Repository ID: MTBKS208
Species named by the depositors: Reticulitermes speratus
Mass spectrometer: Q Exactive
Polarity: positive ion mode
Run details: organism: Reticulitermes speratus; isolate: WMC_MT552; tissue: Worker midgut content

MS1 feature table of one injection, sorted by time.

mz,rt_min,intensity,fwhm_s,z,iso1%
613.1828,2.77,5.3e4,38,1,44
541.3163,2.77,3.9e4,17,-,-
335.2221,2.77,3.7e4,17,-,-
368.8848,2.77,2.9e4,47,-,-
309.1638,2.77,2.3e4,68,-,-
287.1858,2.77,2.2e4,16,-,-
379.2490,2.80,5.2e4,21,-,-
293.9613,2.80,4.5e4,308,-,-
310.2069,2.80,3.5e4,47,-,-
320.9442,2.80,3.3e4,58,-,-
318.9075,2.80,3.0e4,16,-,-
504.8341,2.80,2.3e4,21,-,-
251.1642,2.80,2.3e4,34,-,-
371.3159,2.80,2.3e4,10,-,-
356.2791,2.80,2.3e4,16,-,-
345.0179,2.80,2.2e4,23,-,-
261.1556,2.80,2.2e4,44,-,-
311.9299,2.80,2.1e4,26,-,-
533.3411,2.82,8.7e4,34,-,-
307.9767,2.82,5.6e4,254,-,-
239.1430,2.82,4.8e4,21,-,-
330.0728,2.82,4.3e4,61,-,-
499.2051,2.82,2.9e4,113,-,-
236.1129,2.82,2.4e4,46,-,-
223.1691,2.82,2.1e4,51,-,-
260.1969,2.82,2.1e4,22,-,-
304.3028,2.85,5.2e4,23,-,-
304.1875,2.85,4.0e4,9,-,-
269.2111,2.85,2.5e4,13,-,-
263.9592,2.85,2.4e4,33,-,-
238.9073,2.85,2.3e4,85,-,-
404.8881,2.85,2.2e4,65,-,-
304.2716,2.88,6.4e4,46,-,-
308.0127,2.88,3.8e4,29,-,-
316.9408,2.88,3.2e4,48,-,-
311.9457,2.88,3.1e4,34,-,-
257.1900,2.88,2.8e4,29,-,-
401.7636,2.88,2.6e4,48,-,-
267.9253,2.88,2.6e4,76,-,-
608.0889,2.88,2.4e4,32,-,-
482.8184,2.88,2.2e4,13,-,-
369.2495,2.91,3.7e4,37,-,-
278.1598,2.91,2.6e4,29,-,-
421.8219,2.91,2.3e4,12,-,-
386.2537,2.91,2.3e4,66,-,-
242.0348,2.94,1.2e5,299,-,-
423.7768,2.94,4.8e4,35,-,-
265.2161,2.94,2.2e4,20,-,-
301.2011,2.94,2.2e4,44,-,-
241.2038,2.98,2.5e4,12,-,-
305.2156,3.01,6.6e4,67,-,-
304.1922,3.01,4.9e4,8,-,-
304.2986,3.01,4.2e4,8,-,-
373.9629,3.01,4.1e4,37,-,-
251.0003,3.01,2.6e4,20,-,-
381.3112,3.04,8.8e4,13,-,-
224.9562,3.04,6.7e4,673,-,-
328.0113,3.04,2.9e4,26,-,-
740.4644,3.04,2.9e4,116,-,-
315.0847,3.04,2.5e4,35,-,-
227.2005,3.10,2.6e4,80,-,-
354.9320,3.15,4.5e4,27,-,-
318.1533,3.15,2.5e4,71,-,-
240.9302,3.15,2.5e4,51,-,-
354.9142,3.15,2.1e4,19,-,-
332.9591,3.18,1.1e5,180,-,-
467.1946,3.18,7.3e4,8,-,-
246.1521,3.18,6.6e4,14,-,-
483.1683,3.18,4.9e4,8,-,-
298.8771,3.18,3.4e4,14,-,-
346.9387,3.18,3.0e4,29,-,-
379.7503,3.18,2.6e4,47,-,-
355.8764,3.22,8.9e4,8,-,-
287.8886,3.22,8.4e4,8,-,-
404.8164,3.22,6.2e4,8,-,-
375.8625,3.22,5.3e4,10,-,-
382.8380,3.22,4.4e4,8,-,-
318.9436,3.22,3.7e4,66,-,-
341.9243,3.22,2.8e4,39,-,-
243.0838,3.22,2.2e4,20,-,-
544.7634,3.22,2.2e4,33,-,-
254.2115,3.25,4.7e4,16,-,-
272.2219,3.25,3.4e4,9,-,-
301.8914,3.25,2.4e4,71,-,-
249.2060,3.29,3.5e4,15,-,-
515.8093,3.29,2.7e4,29,-,-
425.9147,3.33,2.3e4,17,-,-
341.8835,3.36,2.2e4,29,-,-
433.8788,3.39,2.4e4,35,-,-
541.3163,3.39,2.3e4,34,-,-
509.8127,3.39,2.3e4,16,-,-
395.2768,3.39,2.2e4,21,-,-
385.9916,3.41,2.3e4,14,-,-
381.3110,3.43,8.7e4,10,1,23
361.9935,3.43,2.9e4,24,-,-
414.2697,3.43,2.8e4,118,-,-
304.1939,3.47,3.6e4,27,-,-
485.8343,3.47,2.6e4,41,-,-
236.9766,3.50,2.5e4,133,-,-
407.8912,3.50,2.3e4,77,-,-
374.8645,3.53,2.5e4,39,-,-
608.0894,3.53,2.4e4,16,-,-
310.2375,3.56,4.2e4,12,-,-
834.2404,3.56,2.8e4,28,-,-
687.2016,3.56,2.7e4,30,-,-
274.2739,3.60,9.3e4,10,1,15
261.9589,3.60,5.0e4,53,-,-
304.3033,3.60,3.2e4,12,-,-
304.1874,3.60,2.7e4,23,-,-
681.2535,3.60,2.5e4,30,-,-
279.9819,3.63,2.9e4,75,-,-
476.3067,3.63,2.6e4,103,-,-
331.9626,3.63,2.2e4,39,-,-
228.2685,3.67,2.4e4,8,-,-
306.8940,3.67,2.3e4,54,-,-
290.9701,3.67,2.2e4,98,-,-
279.0995,3.70,4.1e4,5,-,-
833.2415,3.70,3.0e4,96,-,-
304.2000,3.70,2.4e4,21,-,-
274.9389,3.73,5.6e4,524,-,-
354.8795,3.73,2.8e4,29,-,-
364.9864,3.73,2.2e4,58,-,-
289.9538,3.73,2.1e4,78,-,-
382.8378,3.76,2.3e4,28,-,-
343.8994,3.80,2.3e4,13,-,-
310.2375,3.83,3.2e4,7,-,-
501.7651,3.83,2.5e4,47,-,-
377.8634,3.83,2.3e4,70,-,-
320.2067,3.86,3.0e4,45,-,-
304.2989,3.86,2.5e4,48,-,-
291.9906,3.89,3.7e4,47,-,-
345.0180,3.92,2.3e4,54,-,-
379.7503,3.92,2.2e4,26,-,-
246.9462,3.98,3.0e4,58,-,-
490.8180,3.98,2.3e4,19,-,-
384.8378,4.01,2.9e4,52,-,-
304.1931,4.01,2.9e4,37,-,-
403.8194,4.01,2.4e4,13,-,-
247.9432,4.04,1.1e5,353,-,-
327.9189,4.04,4.8e4,82,-,-
423.7768,4.04,4.8e4,28,-,-
335.2221,4.04,2.9e4,18,-,-
289.8892,4.04,2.8e4,64,-,-
476.7752,4.04,2.2e4,22,-,-
301.8913,4.10,2.4e4,127,-,-
341.8835,4.10,2.3e4,132,-,-
336.9553,4.13,2.5e4,137,-,-
515.8091,4.13,2.3e4,31,-,-
425.9143,4.13,2.3e4,85,-,-
960.5946,4.17,2.4e4,19,-,-
304.1875,4.19,2.5e4,15,-,-
676.2978,4.26,2.6e4,78,-,-
249.9437,4.29,3.7e4,238,-,-
555.3536,4.29,2.6e4,49,-,-
433.8784,4.32,3.0e4,129,-,-
251.9391,4.32,2.8e4,79,-,-
312.9429,4.35,1.2e5,118,-,-
355.8764,4.35,8.0e4,9,1,15
404.8159,4.35,7.1e4,7,-,-
287.8885,4.35,6.8e4,9,-,-
375.8626,4.35,5.9e4,7,-,-
347.9464,4.35,3.5e4,73,-,-
358.9954,4.35,3.1e4,29,-,-
485.8345,4.35,2.7e4,50,-,-
318.8871,4.35,2.4e4,28,-,-
371.3157,4.35,2.2e4,47,-,-
402.8221,4.35,2.2e4,28,-,-
392.2543,4.39,2.7e4,7,-,-
279.0236,4.39,2.3e4,113,-,-
314.9435,4.41,3.8e4,109,-,-
681.2534,4.44,2.1e4,64,-,-
327.9533,4.47,2.5e4,16,-,-
387.1930,4.50,5.7e4,9,-,-
404.2198,4.50,2.4e4,9,-,-
320.8682,4.50,2.1e4,117,-,-
230.2478,4.53,3.0e4,13,-,-
272.2583,4.53,2.5e4,8,-,-
439.8916,4.53,2.4e4,64,-,-
474.8051,4.53,2.3e4,145,-,-
832.2409,4.57,3.1e4,151,-,-
343.2955,4.60,8.4e4,10,-,-
343.1648,4.60,5.2e4,70,-,-
357.8769,4.60,4.6e4,94,-,-
794.3245,4.60,2.3e4,103,-,-
404.8160,4.63,4.5e4,17,-,-
325.9206,4.63,3.6e4,32,-,-
332.9109,4.63,3.4e4,10,-,-
339.1313,4.63,2.6e4,70,-,-
377.8632,4.63,2.2e4,68,-,-
275.9382,4.66,6.7e4,212,-,-
490.3177,4.69,6.7e4,36,2,33
225.1315,4.69,3.0e4,142,-,-
828.5164,4.69,2.4e4,39,-,-
545.1840,4.72,8.3e4,10,-,-
263.9592,4.72,2.7e4,113,-,-
273.1849,4.72,2.4e4,35,-,-
386.2537,4.72,2.3e4,85,-,-
277.9387,4.72,2.3e4,270,-,-
436.3422,4.72,2.2e4,56,-,-
304.1943,4.72,2.2e4,27,-,-
